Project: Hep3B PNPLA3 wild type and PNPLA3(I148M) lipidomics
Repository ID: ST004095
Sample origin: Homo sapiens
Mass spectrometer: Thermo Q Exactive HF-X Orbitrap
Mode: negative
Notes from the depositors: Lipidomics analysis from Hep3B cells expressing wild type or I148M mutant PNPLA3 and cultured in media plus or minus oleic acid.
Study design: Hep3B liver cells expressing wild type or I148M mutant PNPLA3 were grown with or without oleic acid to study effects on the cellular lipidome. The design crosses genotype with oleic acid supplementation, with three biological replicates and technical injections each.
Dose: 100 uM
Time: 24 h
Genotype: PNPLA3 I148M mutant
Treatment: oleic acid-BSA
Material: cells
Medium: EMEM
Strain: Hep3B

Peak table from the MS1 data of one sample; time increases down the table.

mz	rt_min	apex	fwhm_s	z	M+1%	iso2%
430.0689	20.39	8.1e4	20	-	-	-
470.9716	20.39	7.6e4	9	-	-	-
541.4828	20.39	7.0e4	22	-	-	-
248.9267	20.39	6.8e4	22	-	-	-
430.9284	20.39	4.7e4	20	-	-	-
230.9313	20.39	4.4e4	23	-	-	-
241.9958	20.39	4.1e4	18	-	-	-
285.0317	20.39	3.6e4	15	-	-	-
300.0960	20.39	3.6e4	13	-	-	-
486.4230	20.39	3.5e4	20	-	-	-
248.9480	20.40	2.5e5	21	-	-	-
248.8910	20.40	2.1e5	8	-	-	-
528.4697	20.40	1.5e5	22	1	19	-
348.9540	20.40	1.2e5	21	-	-	-
248.9843	20.40	9.4e4	9	-	-	-
333.9379	20.40	5.5e4	18	-	-	-
471.4040	20.40	5.3e4	22	-	-	-
797.6025	20.40	4.9e4	17	-	-	-
435.8937	20.40	4.6e4	21	-	-	-
273.9803	20.40	4.1e4	6	-	-	-
688.9569	20.40	3.7e4	8	-	-	-
376.9036	20.40	3.6e4	17	-	-	-
555.4983	20.42	2.6e5	22	-	-	-
267.0099	20.42	1.7e5	22	-	-	-
306.9189	20.42	1.4e5	19	-	-	-
635.6346	20.42	1.1e5	25	-	-	-
813.5973	20.42	8.7e4	17	-	-	-
514.8926	20.42	8.7e4	17	-	-	-
248.9314	20.42	8.5e4	18	-	-	-
468.8964	20.42	7.8e4	9	-	-	-
588.8976	20.42	6.6e4	14	-	-	-
538.9593	20.42	5.9e4	18	-	-	-
442.8938	20.42	5.5e4	17	-	-	-
265.9505	20.42	4.9e4	17	-	-	-
300.9017	20.42	4.7e4	17	-	-	-
582.8799	20.42	3.8e4	16	-	-	-
446.9055	20.43	1.8e5	19	-	-	-
248.9797	20.43	1.2e5	20	-	-	-
374.9065	20.43	8.4e4	18	-	-	-
735.5812	20.43	8.1e4	10	1	63	-
294.1791	20.43	7.0e4	97	-	-	-
569.5139	20.43	6.4e4	17	-	-	-
378.9182	20.45	3.3e5	22	-	-	-
1029.8721	20.45	5.9e4	23	-	-	-
727.6482	20.45	5.5e4	22	-	-	-
372.9014	20.45	3.6e4	20	-	-	-
1003.7980	20.46	8.2e4	5	1	76	-
915.7657	20.46	6.9e4	4	-	-	-
231.9851	20.46	5.3e4	23	-	-	-
394.8918	20.46	3.8e4	20	-	-	-
248.8847	20.48	1.9e5	15	-	-	-
979.7967	20.48	1.8e5	4	1	64	-
334.9971	20.48	1.8e5	22	-	-	-
250.1084	20.48	1.1e5	16	-	-	-
247.8197	20.48	1.0e5	16	-	-	-
664.6696	20.48	4.8e4	23	-	-	-
611.1476	20.48	3.5e4	21	-	-	-
363.9422	20.48	3.5e4	12	-	-	-
220.8771	20.49	1.2e5	23	-	-	-
221.8784	20.49	7.1e4	22	-	-	-
977.7816	20.49	5.0e4	5	-	-	-
757.6463	20.49	4.1e4	8	-	-	-
636.6381	20.51	6.1e4	23	-	-	-
472.9169	20.51	4.2e4	16	-	-	-
227.9666	20.51	3.8e4	21	-	-	-
553.5020	20.51	3.5e4	12	-	-	-
452.9225	20.52	3.5e5	19	1	11	-
238.9315	20.52	1.5e5	21	-	-	-
332.9218	20.52	1.4e5	22	-	-	-
402.9844	20.52	1.4e5	19	-	-	-
581.5272	20.52	9.5e4	19	-	-	-
359.0707	20.52	8.1e4	22	-	-	-
457.3882	20.52	5.6e4	22	-	-	-
407.1685	20.52	5.4e4	21	-	-	-
308.9159	20.52	5.2e4	19	-	-	-
288.1398	20.52	4.0e4	23	-	-	-
527.4666	20.54	3.3e5	22	-	-	-
499.4353	20.54	2.4e5	22	-	-	-
204.9699	20.54	2.1e5	20	-	-	-
286.0267	20.54	1.9e5	22	-	-	-
611.5619	20.54	1.6e5	22	-	-	-
274.9763	20.54	1.5e5	11	-	-	-
556.5015	20.54	1.1e5	21	-	-	-
584.5326	20.54	9.7e4	20	-	-	-
667.6239	20.54	8.1e4	11	1	52	-
743.5948	20.54	8.1e4	23	-	-	-
214.3968	20.54	7.3e4	10	-	-	-
204.9399	20.54	7.1e4	22	-	-	-
656.8848	20.54	7.1e4	12	-	-	-
677.6815	20.54	6.6e4	26	-	-	-
814.6010	20.54	4.7e4	19	-	-	-
296.8927	20.54	4.5e4	18	-	-	-
373.0491	20.54	4.5e4	22	-	-	-
273.9802	20.54	4.4e4	7	-	-	-
367.9607	20.54	4.2e4	18	-	-	-
737.5809	20.54	3.8e4	14	-	-	-
295.2276	20.54	3.7e4	14	-	-	-
210.9985	20.54	3.6e4	22	-	-	-
216.8792	20.55	1.0e5	23	-	-	-
513.4511	20.55	8.3e4	21	1	40	-
713.6198	20.55	6.8e4	13	-	-	-
511.4730	20.55	4.7e4	24	-	-	-
248.7128	20.55	4.3e4	8	-	-	-
610.5618	20.55	4.2e4	22	-	-	-
1005.8128	20.57	3.4e5	6	1	71	33
621.6190	20.58	1.6e5	72	-	-	-
248.9888	20.58	6.7e4	22	-	-	-
996.7866	20.58	4.6e4	5	-	-	-
995.7833	20.58	4.2e4	4	-	-	-
583.5301	20.60	2.2e5	22	-	-	-
979.7973	20.60	1.8e5	7	1	69	31
639.5928	20.60	9.9e4	20	-	-	-
612.5633	20.60	6.7e4	20	1	25	-
371.9008	20.60	4.5e4	22	-	-	-
956.8640	20.60	4.0e4	5	-	-	-
683.6557	20.60	3.5e4	5	-	-	-
202.9284	20.62	2.7e5	21	-	-	-
485.4196	20.62	7.8e4	23	-	-	-
727.5991	20.62	4.5e4	23	-	-	-
958.8805	20.63	9.7e4	5	1	92	-
317.9511	20.63	8.7e4	22	-	-	-
429.1505	20.63	6.0e4	14	-	-	-
539.5047	20.63	3.9e4	16	-	-	-
299.0262	20.66	4.1e4	28	-	-	-
919.7533	20.67	6.7e4	5	1	75	79
303.0572	20.67	3.5e4	9	-	-	-
1814.5627	20.69	5.6e4	5	1	163	84
261.0102	20.69	3.6e4	12	-	-	-
249.9778	20.71	2.3e5	547	-	-	-
225.0073	20.71	1.3e5	11	-	-	-
893.7379	20.75	4.1e4	5	1	89	-
404.9289	20.77	1.0e5	20	-	-	-
215.0045	20.77	7.6e4	12	-	-	-
217.0001	20.77	4.5e4	10	-	-	-
257.0517	20.77	4.3e4	10	-	-	-
429.1503	20.80	5.2e4	5	-	-	-
214.3977	20.81	5.8e4	5	-	-	-
371.0447	20.81	4.1e4	12	-	-	-
328.9801	20.81	4.0e4	14	-	-	-
260.9161	20.81	3.9e4	15	-	-	-
541.4638	20.81	3.6e4	5	-	-	-
402.8846	20.81	3.6e4	9	-	-	-
378.9183	20.83	3.1e5	20	-	-	-
506.9817	20.83	3.8e4	19	-	-	-
650.6541	20.84	7.1e4	39	-	-	-
371.9009	20.84	5.2e4	14	-	-	-
471.4040	20.84	5.2e4	18	-	-	-
453.9262	20.84	3.6e4	5	-	-	-
306.9189	20.86	1.9e5	20	-	-	-
402.9846	20.86	1.6e5	19	-	-	-
430.0691	20.86	9.8e4	19	-	-	-
248.9275	20.86	6.2e4	20	-	-	-
436.8771	20.86	4.0e4	5	-	-	-
326.9043	20.86	3.8e4	14	-	-	-
204.9399	20.87	9.0e4	20	-	-	-
384.9464	20.87	6.1e4	6	-	-	-
464.9548	20.87	5.3e4	18	-	-	-
473.2825	20.87	4.2e4	19	-	-	-
1007.8288	20.89	1.5e5	5	1	85	-
348.9539	20.89	8.9e4	20	-	-	-
303.9135	20.89	4.5e4	16	-	-	-
460.1182	20.89	4.4e4	15	-	-	-
387.1023	20.89	4.4e4	21	-	-	-
356.1440	20.89	4.0e4	13	-	-	-
553.5021	20.89	3.9e4	10	-	-	-
248.9796	20.90	1.1e5	15	-	-	-
248.9881	20.90	6.9e4	6	-	-	-
248.9362	20.90	6.9e4	10	-	-	-
214.3971	20.90	6.8e4	7	-	-	-
407.1686	20.90	5.6e4	19	-	-	-
210.9986	20.90	3.6e4	15	-	-	-
249.0293	20.92	2.3e5	13	-	-	-
359.0707	20.92	7.3e4	16	-	-	-
982.8156	20.92	4.5e4	10	-	-	-
372.9016	20.92	3.8e4	19	-	-	-
248.9749	20.93	2.1e5	11	-	-	-
247.8198	20.93	1.0e5	20	-	-	-
250.1084	20.93	1.0e5	20	-	-	-
280.8985	20.93	4.0e4	18	-	-	-
248.9481	20.95	2.4e5	16	-	-	-
204.9699	20.95	1.6e5	20	-	-	-
727.5999	20.95	4.8e4	20	-	-	-
597.5463	20.95	4.4e4	19	-	-	-
250.9643	20.96	3.2e5	21	-	-	-
583.5303	20.96	2.2e5	20	-	-	-
249.0357	20.96	1.9e5	5	-	-	-
334.9972	20.96	1.8e5	20	-	-	-
286.0267	20.96	1.6e5	21	-	-	-
332.9219	20.96	1.5e5	20	-	-	-
248.9405	20.96	1.0e5	21	-	-	-
917.7825	20.96	7.2e4	4	-	-	-
369.9648	20.96	4.6e4	17	-	-	-
285.0315	20.96	3.7e4	18	-	-	-
482.3357	20.96	3.7e4	21	-	-	-
298.9572	20.96	3.5e4	22	-	-	-
238.9316	20.97	1.6e5	19	-	-	-
308.9161	20.97	6.0e4	20	-	-	-
300.9020	20.97	5.0e4	10	-	-	-
472.9171	20.97	4.4e4	12	-	-	-
206.9421	20.97	4.2e4	17	-	-	-
396.9676	20.97	4.1e4	13	-	-	-
668.6270	20.97	3.9e4	21	-	-	-
230.9860	20.97	3.7e4	9	-	-	-
458.8674	20.97	3.6e4	6	-	-	-
446.9057	20.99	1.8e5	18	-	-	-
400.9091	20.99	1.3e5	19	-	-	-
468.8966	20.99	1.0e5	17	-	-	-
436.9492	20.99	9.6e4	16	-	-	-
333.9378	20.99	7.9e4	18	-	-	-
296.8926	20.99	7.5e4	20	-	-	-
273.9803	20.99	5.5e4	14	-	-	-
695.6545	20.99	5.1e4	19	-	-	-
430.9283	20.99	4.9e4	19	-	-	-
674.9338	20.99	4.5e4	7	-	-	-
240.9284	20.99	4.5e4	19	-	-	-
469.9131	20.99	4.4e4	12	-	-	-
610.5618	20.99	4.1e4	19	-	-	-
265.9505	20.99	4.0e4	18	-	-	-
324.9684	20.99	3.5e4	16	-	-	-
274.9765	21.00	2.1e5	17	-	-	-
470.9720	21.00	1.4e5	17	-	-	-
514.8929	21.00	1.1e5	17	-	-	-
541.4835	21.00	8.0e4	21	-	-	-
582.8806	21.00	7.3e4	8	-	-	-
488.8929	21.00	5.2e4	15	-	-	-
435.8939	21.00	5.2e4	20	-	-	-
410.9514	21.00	4.9e4	15	-	-	-
392.9560	21.00	4.9e4	15	-	-	-
439.8883	21.00	4.6e4	15	-	-	-
536.8839	21.02	1.9e5	17	-	-	-
656.8852	21.02	1.6e5	9	-	-	-
374.9066	21.02	1.3e5	17	-	-	-
234.9293	21.02	7.6e4	20	-	-	-
288.1398	21.02	5.4e4	19	-	-	-
401.9254	21.02	5.1e4	15	-	-	-
241.9959	21.02	4.1e4	17	-	-	-
566.9029	21.02	3.7e4	14	-	-	-
581.1381	21.02	3.7e4	13	-	-	-
504.9365	21.04	3.2e5	11	1	10	-
709.6461	21.04	1.4e5	20	1	52	-
584.5330	21.04	8.9e4	20	-	-	-
713.6203	21.04	7.2e4	19	-	-	-
510.8813	21.04	7.1e4	8	-	-	-
367.9606	21.04	6.8e4	12	-	-	-
569.5143	21.04	6.2e4	19	-	-	-
578.8689	21.04	6.0e4	6	-	-	-
715.6120	21.04	5.8e4	6	-	-	-
386.9395	21.04	5.8e4	19	-	-	-
230.9313	21.04	5.7e4	19	-	-	-
572.9244	21.04	5.3e4	8	-	-	-
723.6859	21.04	4.6e4	11	-	-	-
376.9037	21.04	4.5e4	15	-	-	-
453.9260	21.04	4.4e4	12	-	-	-
503.9353	21.04	4.0e4	9	-	-	-
556.8804	21.04	4.0e4	7	-	-	-
646.8563	21.04	3.6e4	4	-	-	-
528.9304	21.04	3.5e4	8	-	-	-
813.5974	21.05	2.2e5	7	1	59	16
588.8978	21.05	1.7e5	9	-	-	-
735.5817	21.05	1.7e5	10	1	52	40
611.5619	21.05	1.5e5	20	1	49	-
797.6029	21.05	1.1e5	5	1	59	-
538.9597	21.05	1.0e5	16	-	-	-
609.5579	21.05	9.4e4	18	-	-	-
793.6292	21.05	8.4e4	7	1	40	-
667.6244	21.05	8.3e4	14	-	-	-
762.6013	21.05	7.4e4	7	-	-	-
606.9473	21.05	6.9e4	7	-	-	-
664.6699	21.05	5.0e4	49	-	-	-
724.8726	21.05	4.8e4	6	-	-	-
860.5902	21.05	4.4e4	5	-	-	-
1012.8733	21.05	4.3e4	21	-	-	-
640.9112	21.05	3.9e4	5	-	-	-
719.5861	21.05	3.9e4	13	-	-	-
624.8684	21.05	3.8e4	7	-	-	-
443.0621	21.05	3.6e4	7	-	-	-
657.4744	21.05	3.6e4	20	-	-	-
556.5018	21.06	1.3e5	20	-	-	-
500.4387	21.06	9.9e4	20	-	-	-
442.8940	21.06	9.8e4	10	-	-	-
672.8594	21.06	4.5e4	6	-	-	-
582.5314	21.06	4.3e4	19	-	-	-
639.5934	21.08	1.2e5	20	1	44	-
649.6505	21.08	1.2e5	43	-	-	-
272.0193	21.08	4.0e4	20	-	-	-
981.8135	21.11	5.4e4	4	-	-	-
947.7843	21.12	7.4e4	4	1	64	-
257.0518	21.14	4.3e4	8	-	-	-
225.0073	21.15	1.0e5	9	-	-	-
336.9415	21.15	8.5e4	11	-	-	-
960.8949	21.17	5.7e4	4	1	59	-
299.0263	21.17	4.4e4	9	-	-	-
215.0046	21.18	7.0e4	11	-	-	-
217.0002	21.18	4.5e4	6	-	-	-
921.7680	21.18	4.4e4	5	1	86	57
983.8282	21.20	8.6e4	7	1	64	-
429.1505	21.21	6.0e4	14	-	-	-
228.9633	21.21	3.8e4	10	-	-	-
266.9323	21.24	5.6e4	8	-	-	-
356.1439	21.24	4.3e4	10	-	-	-
248.8891	21.26	2.1e5	11	-	-	-
267.0099	21.26	1.7e5	12	-	-	-
248.9845	21.26	9.2e4	4	-	-	-
460.1184	21.26	4.2e4	12	-	-	-
328.9803	21.26	4.2e4	10	-	-	-
291.0334	21.26	4.1e4	10	-	-	-
375.0670	21.26	3.8e4	9	-	-	-
497.4394	21.26	3.7e4	36	-	-	-
378.9182	21.27	2.8e5	9	-	-	-
249.0292	21.27	1.8e5	10	-	-	-
204.9699	21.27	1.5e5	12	-	-	-
248.9751	21.27	1.4e5	5	-	-	-
332.9219	21.27	1.4e5	9	-	-	-
308.9160	21.27	6.5e4	12	-	-	-
368.8893	21.27	5.3e4	11	-	-	-
357.0112	21.27	4.9e4	10	-	-	-
396.9675	21.27	4.2e4	13	-	-	-
350.9711	21.27	3.8e4	8	-	-	-
446.9056	21.29	1.5e5	12	-	-	-
400.9093	21.29	1.4e5	12	-	-	-
514.8928	21.29	1.2e5	11	-	-	-
442.8940	21.29	1.2e5	16	-	-	-
248.9893	21.29	5.1e4	13	-	-	-
392.9562	21.29	4.6e4	11	-	-	-
532.9424	21.29	4.2e4	16	-	-	-
418.9585	21.29	3.6e4	4	-	-	-
374.9066	21.30	1.6e5	12	-	-	-
248.9355	21.30	5.8e4	5	-	-	-
488.8934	21.30	4.4e4	8	-	-	-
757.6467	21.30	3.9e4	19	-	-	-
472.9171	21.30	3.7e4	9	-	-	-
588.8977	21.32	2.0e5	15	-	-	-
510.8813	21.32	9.2e4	15	-	-	-
333.9379	21.32	7.9e4	11	-	-	-
582.8804	21.32	7.8e4	8	-	-	-
606.9474	21.32	6.7e4	16	-	-	-
556.8805	21.32	4.9e4	13	-	-	-
203.9406	21.32	4.8e4	30	-	-	-
578.8689	21.33	6.9e4	13	-	-	-
604.8716	21.33	6.2e4	15	-	-	-
663.6662	21.35	1.0e5	54	-	-	-
234.9293	21.35	7.8e4	30	-	-	-
280.8984	21.35	5.9e4	11	-	-	-
572.9243	21.35	5.7e4	14	-	-	-
214.3960	21.35	5.6e4	5	-	-	-
674.9346	21.35	5.5e4	16	-	-	-
672.8595	21.35	5.0e4	13	-	-	-
546.9266	21.35	4.3e4	13	-	-	-
624.8680	21.35	4.1e4	14	-	-	-
521.9131	21.36	2.5e5	16	-	-	-
296.8927	21.36	7.1e4	18	-	-	-
248.9843	21.36	3.8e4	4	-	-	-
728.6026	21.36	3.7e4	20	-	-	-
202.9391	21.38	6.4e4	30	-	-	-
597.5466	21.38	4.0e4	12	-	-	-
504.9365	21.39	2.8e5	16	-	-	-
249.0363	21.39	1.0e5	6	-	-	-
736.5850	21.39	1.0e5	14	-	-	-
297.0591	21.39	4.3e4	29	-	-	-
364.8789	21.39	4.1e4	14	-	-	-
737.5807	21.40	8.4e4	16	-	-	-
724.8731	21.40	6.0e4	13	-	-	-
473.2825	21.40	4.9e4	29	1	44	-
462.3225	21.40	4.0e4	21	-	-	-
512.8787	21.40	3.6e4	12	-	-	-
719.5862	21.42	6.1e4	17	-	-	-
640.5957	21.42	5.7e4	28	-	-	-
763.6045	21.42	4.8e4	13	-	-	-
843.5925	21.42	4.2e4	9	1	76	-
721.5863	21.42	3.7e4	13	-	-	-
797.6025	21.43	2.0e5	10	1	50	-
793.6291	21.43	1.1e5	12	1	47	-
859.5876	21.43	9.3e4	12	1	61	-
813.5980	21.45	3.4e5	11	1	50	14
769.5709	21.45	3.5e4	10	-	-	-
735.5818	21.47	2.0e5	14	-	-	-
762.6014	21.47	1.0e5	14	-	-	-
514.4544	21.47	4.5e4	30	-	-	-
294.9502	21.48	2.4e5	29	-	-	-
656.8853	21.48	1.8e5	15	-	-	-
249.0367	21.48	7.5e4	4	-	-	-
695.6551	21.48	5.6e4	30	-	-	-
352.9879	21.48	5.4e4	16	-	-	-
273.9804	21.48	5.4e4	14	-	-	-
646.8568	21.48	4.9e4	12	-	-	-
640.9116	21.48	4.1e4	15	-	-	-
792.8606	21.48	3.9e4	12	-	-	-
685.5881	21.48	3.8e4	23	-	-	-
738.5833	21.48	3.7e4	14	-	-	-
214.4002	21.50	7.0e4	30	-	-	-
444.8912	21.50	5.4e4	11	-	-	-
330.0360	21.50	3.8e4	21	-	-	-
657.4746	21.50	3.7e4	30	-	-	-
248.8866	21.51	1.8e5	5	-	-	-
464.9549	21.51	4.9e4	18	-	-	-
248.9275	21.52	5.5e4	14	-	-	-
240.9284	21.52	4.8e4	12	-	-	-
985.8442	21.54	2.3e5	5	1	70	26
362.9411	21.54	8.4e4	10	-	-	-
356.1440	21.54	3.6e4	14	-	-	-
